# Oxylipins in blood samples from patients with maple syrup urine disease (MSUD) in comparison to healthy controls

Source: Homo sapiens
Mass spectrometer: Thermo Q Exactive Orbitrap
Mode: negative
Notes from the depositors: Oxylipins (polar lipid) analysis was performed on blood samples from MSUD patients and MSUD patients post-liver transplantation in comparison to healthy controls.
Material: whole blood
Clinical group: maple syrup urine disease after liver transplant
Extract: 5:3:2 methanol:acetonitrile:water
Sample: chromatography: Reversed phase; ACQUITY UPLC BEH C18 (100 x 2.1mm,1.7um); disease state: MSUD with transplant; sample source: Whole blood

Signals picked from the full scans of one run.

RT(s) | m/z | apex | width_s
103 | 260.115 | 1.1e5 | 24
103 | 170.056 | 1.1e5 | 28
103 | 121.059 | 9.4e4 | 34
103 | 137.054 | 9.3e4 | 27
103 | 248.115 | 8.8e4 | 9
103 | 220.084 | 7.8e4 | 11
103 | 104.024 | 7.7e4 | 25
103 | 209.129 | 6.9e4 | 2
103 | 217.083 | 6.6e4 | 3
103 | 223.108 | 6.5e4 | 7
103 | 225.099 | 6.0e4 | 3
103 | 132.019 | 5.9e4 | 2
103 | 214.108 | 5.7e4 | 3
103 | 181.109 | 5.6e4 | 5
103 | 158.045 | 5.4e4 | 2
104 | 251.115 | 1.4e5 | 28
104 | 158.071 | 1.0e5 | 29
104 | 264.940 | 9.4e4 | 13
104 | 452.802 | 7.4e4 | 14
104 | 226.083 | 7.4e4 | 12
104 | 295.141 | 6.4e4 | 2
104 | 123.038 | 6.4e4 | 9
104 | 287.938 | 6.2e4 | 5
105 | 198.088 | 3.4e5 | 57
105 | 222.088 | 2.8e5 | 31
105 | 191.057 | 1.6e5 | 23
105 | 182.056 | 1.2e5 | 21
105 | 261.136 | 1.0e5 | 38
105 | 194.056 | 9.1e4 | 21
105 | 149.054 | 8.7e4 | 28
105 | 234.099 | 7.6e4 | 12
105 | 126.018 | 7.5e4 | 19
105 | 185.056 | 7.3e4 | 4
105 | 203.057 | 5.8e4 | 2
105 | 268.130 | 7.1e4 | 14
105 | 136.893 | 1.1e5 | 3
105 | 274.131 | 9.2e4 | 26
105 | 216.918 | 6.6e4 | 5
106 | 146.071 | 2.7e5 | 34
106 | 232.120 | 1.2e5 | 39
106 | 204.077 | 1.1e5 | 32
106 | 204.088 | 1.0e5 | 30
106 | 256.120 | 9.1e4 | 23
106 | 242.105 | 9.0e4 | 19
106 | 214.073 | 8.6e4 | 22
106 | 318.512 | 8.4e4 | 3
106 | 115.029 | 8.1e4 | 26
106 | 191.947 | 7.7e4 | 62
106 | 259.130 | 7.3e4 | 36
106 | 188.057 | 6.1e4 | 8
106 | 116.931 | 6.8e4 | 8
106 | 112.998 | 8.6e4 | 47
106 | 612.148 | 5.5e4 | 3
107 | 187.062 | 2.0e5 | 23
107 | 107.037 | 1.2e5 | 29
107 | 162.077 | 1.1e5 | 32
107 | 133.059 | 7.4e4 | 17
107 | 176.057 | 6.7e4 | 4
107 | 100.003 | 6.7e4 | 2
107 | 206.082 | 6.5e4 | 2
107 | 257.115 | 6.1e4 | 10
107 | 130.982 | 3.2e5 | 159
107 | 626.888 | 1.0e5 | 69
107 | 115.050 | 7.0e4 | 3
107 | 212.094 | 6.6e4 | 15
107 | 236.878 | 6.5e4 | 26
107 | 102.018 | 6.0e4 | 2
107 | 241.110 | 5.8e4 | 3
107 | 147.067 | 4.2e5 | 30
107 | 189.077 | 3.5e5 | 26
107 | 186.078 | 1.8e5 | 28
107 | 202.098 | 1.7e5 | 60
107 | 231.125 | 1.3e5 | 60
107 | 323.885 | 1.1e5 | 134
107 | 262.131 | 6.8e4 | 20
107 | 235.926 | 6.7e4 | 4
107 | 263.152 | 5.5e4 | 5
108 | 203.093 | 3.4e5 | 33
108 | 105.044 | 2.6e5 | 35
108 | 134.071 | 2.3e5 | 30
108 | 127.014 | 2.0e5 | 106
108 | 202.073 | 1.9e5 | 21
108 | 161.082 | 1.5e5 | 30
108 | 135.066 | 1.4e5 | 22
108 | 190.073 | 1.3e5 | 25
108 | 263.115 | 1.1e5 | 31
108 | 165.085 | 1.1e5 | 46
108 | 139.061 | 8.6e4 | 29
108 | 123.066 | 8.2e4 | 24
108 | 458.161 | 8.2e4 | 6
108 | 149.082 | 6.7e4 | 5
108 | 167.101 | 6.6e4 | 5
108 | 225.089 | 6.5e4 | 5
108 | 106.036 | 6.0e4 | 6
108 | 196.885 | 2.2e5 | 101
108 | 103.013 | 8.1e4 | 28
108 | 115.014 | 7.2e4 | 19
108 | 198.885 | 6.0e4 | 4
108 | 165.055 | 2.8e5 | 7
108 | 132.029 | 7.0e4 | 8
